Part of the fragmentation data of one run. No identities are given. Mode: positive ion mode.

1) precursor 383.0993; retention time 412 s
mz, rel_int
194.858, 48
203.260, 71
208.766, 52
311.253, 58
321.277, 51
326.207, 51
330.147, 56
341.206, 100
342.215, 61
343.204, 77
344.240, 51
347.298, 49
366.372, 64
381.343, 95

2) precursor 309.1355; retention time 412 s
mz, rel_int
143.842, 23
157.104, 53
161.097, 45
174.142, 26
218.023, 5
220.011, 30
254.136, 34
267.203, 44
289.195, 37
293.202, 31
307.149, 32
309.132, 100

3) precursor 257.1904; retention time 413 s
mz, rel_int
105.068, 58
121.992, 71
197.920, 96
198.130, 100
223.129, 62
239.151, 76

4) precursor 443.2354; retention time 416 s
mz, rel_int
142.074, 57
237.075, 58
256.234, 93
290.849, 66
336.837, 58
383.220, 69
385.162, 60
409.270, 85
419.795, 61
431.019, 88
433.484, 58
441.189, 60
441.216, 63
441.300, 100

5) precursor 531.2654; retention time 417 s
mz, rel_int
133.081, 81
265.813, 83
267.168, 88
302.141, 85
331.171, 85
335.407, 83
385.174, 83
424.107, 83
446.132, 83
488.088, 92
497.315, 85
511.170, 81
529.310, 79
529.403, 100

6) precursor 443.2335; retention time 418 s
mz, rel_int
199.165, 73
215.048, 80
262.186, 78
319.173, 98
325.316, 87
343.139, 75
365.036, 82
385.185, 73
403.178, 87
406.244, 85
414.228, 76
423.312, 76
441.219, 100
441.253, 75

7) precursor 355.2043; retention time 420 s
mz, rel_int
95.907, 43
115.037, 68
153.129, 43
159.065, 42
237.133, 52
238.029, 43
255.775, 58
289.297, 60
309.335, 42
313.281, 40
315.183, 47
331.302, 45
332.295, 100
353.283, 77

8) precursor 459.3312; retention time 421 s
mz, rel_int
136.037, 45
199.150, 57
259.159, 59
269.301, 47
289.219, 59
312.141, 52
324.324, 100
340.960, 61
367.034, 44
397.389, 47
409.768, 43
421.324, 42
439.761, 54
457.358, 68

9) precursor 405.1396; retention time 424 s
mz, rel_int
144.073, 9
153.824, 8
179.940, 10
243.127, 9
283.264, 8
313.278, 9
325.271, 100
326.276, 11
328.395, 8
402.387, 9
403.157, 9
403.164, 8
403.287, 12
403.356, 10

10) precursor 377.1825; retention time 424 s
mz, rel_int
195.129, 100
197.889, 60
262.849, 53
283.240, 20
294.931, 64
312.074, 42
346.949, 67
375.164, 42
375.244, 87

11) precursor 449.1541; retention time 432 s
mz, rel_int
129.056, 5
131.983, 7
221.113, 7
301.754, 5
305.213, 5
368.267, 5
368.397, 9
369.181, 6
369.297, 100
369.363, 7
370.297, 28
371.306, 5
446.430, 6
447.276, 13

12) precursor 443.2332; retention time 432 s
mz, rel_int
77.065, 59
92.865, 59
165.020, 52
226.758, 51
242.935, 69
285.028, 83
292.861, 55
311.292, 60
349.110, 55
351.188, 60
385.259, 58
440.271, 64
441.299, 100
441.349, 55

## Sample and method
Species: Homo sapiens
Instrument: maXis
Clinical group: healthy
Extract: ethanol-water (1:1)
Method: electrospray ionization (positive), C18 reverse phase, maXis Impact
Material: skin swab
Title: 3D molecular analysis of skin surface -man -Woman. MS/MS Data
